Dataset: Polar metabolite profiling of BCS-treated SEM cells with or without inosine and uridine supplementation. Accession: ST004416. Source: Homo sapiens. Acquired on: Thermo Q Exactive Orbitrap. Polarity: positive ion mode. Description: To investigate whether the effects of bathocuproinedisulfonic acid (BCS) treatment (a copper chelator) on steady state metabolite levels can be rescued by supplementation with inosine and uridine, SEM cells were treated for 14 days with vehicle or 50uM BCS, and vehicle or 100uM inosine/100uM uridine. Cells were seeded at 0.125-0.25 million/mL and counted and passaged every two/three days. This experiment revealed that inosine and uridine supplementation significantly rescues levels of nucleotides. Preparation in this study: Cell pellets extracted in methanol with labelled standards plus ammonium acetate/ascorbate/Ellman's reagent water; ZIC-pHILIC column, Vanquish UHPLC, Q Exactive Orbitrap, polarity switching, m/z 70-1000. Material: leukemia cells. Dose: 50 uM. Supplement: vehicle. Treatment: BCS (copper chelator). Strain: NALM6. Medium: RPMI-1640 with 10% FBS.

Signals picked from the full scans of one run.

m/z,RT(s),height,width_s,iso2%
175.127,922,4.1e4,37,-
175.113,924,5.1e4,16,-
118.090,925,4.6e4,27,-
712.218,926,5.2e4,30,-
993.706,930,5.7e4,34,-
712.361,930,5.7e4,11,-
202.997,931,4.7e4,179,-
230.027,931,4.3e4,123,-
141.051,933,4.1e4,19,-
116.045,937,1.4e5,52,-
396.915,937,6.5e4,110,-
134.056,939,1.4e5,53,-
160.060,939,4.2e4,157,-
798.997,941,1.4e5,30,24
233.077,941,4.9e4,164,-
706.082,944,5.4e4,8,-
710.648,944,4.5e4,19,-
180.175,944,4.1e4,148,-
272.185,945,4.6e4,64,-
194.154,949,4.5e4,16,-
993.706,949,4.2e4,52,-
182.081,950,4.2e4,107,-
119.082,953,4.9e4,67,-
256.227,953,4.6e4,138,-
712.219,953,4.1e4,11,-
244.023,954,5.5e4,164,-
256.263,954,4.1e4,137,-
238.089,956,4.6e4,126,-
310.310,956,4.3e4,129,-
712.075,958,6.3e4,15,-
118.090,959,4.2e4,16,-
709.647,961,8.8e4,41,-
828.590,961,6.1e4,47,-
152.057,961,4.9e4,159,-
225.196,961,4.2e4,174,-
706.080,965,6.1e4,8,-
710.649,965,6.1e4,8,-
827.754,965,4.6e4,38,-
618.072,967,8.1e4,13,-
618.198,968,4.9e4,13,-
232.092,972,8.2e4,107,-
710.506,973,1.1e5,8,-
118.082,973,4.1e4,146,-
176.103,975,4.1e5,38,-
223.130,975,5.9e4,63,-
138.076,975,5.1e4,104,-
216.159,975,4.1e4,145,-
621.067,976,6.0e4,45,-
162.087,976,4.2e4,68,-
120.065,977,3.3e5,162,-
617.822,977,8.4e4,28,-
618.198,977,7.0e4,23,-
104.071,978,4.5e5,155,-
280.983,983,4.5e4,137,-
617.947,985,7.6e4,45,-
993.505,987,4.1e4,10,-
712.219,989,6.3e4,41,-
143.081,989,4.1e4,139,-
311.944,990,4.8e4,93,-
212.084,990,4.1e4,139,-
164.103,994,2.9e5,50,-
261.120,994,7.8e4,109,-
256.983,1000,5.6e4,89,-
145.061,1001,4.9e4,72,-
706.082,1005,4.3e4,12,-
163.071,1006,5.9e5,33,-
119.085,1007,2.2e5,99,-
617.822,1012,6.6e4,7,-
118.089,1017,6.5e4,11,-
119.085,1022,2.1e5,7,-
166.090,1022,1.2e5,34,-
119.085,1026,2.0e5,12,-
710.649,1036,4.2e4,35,-
119.085,1038,1.9e5,5,-
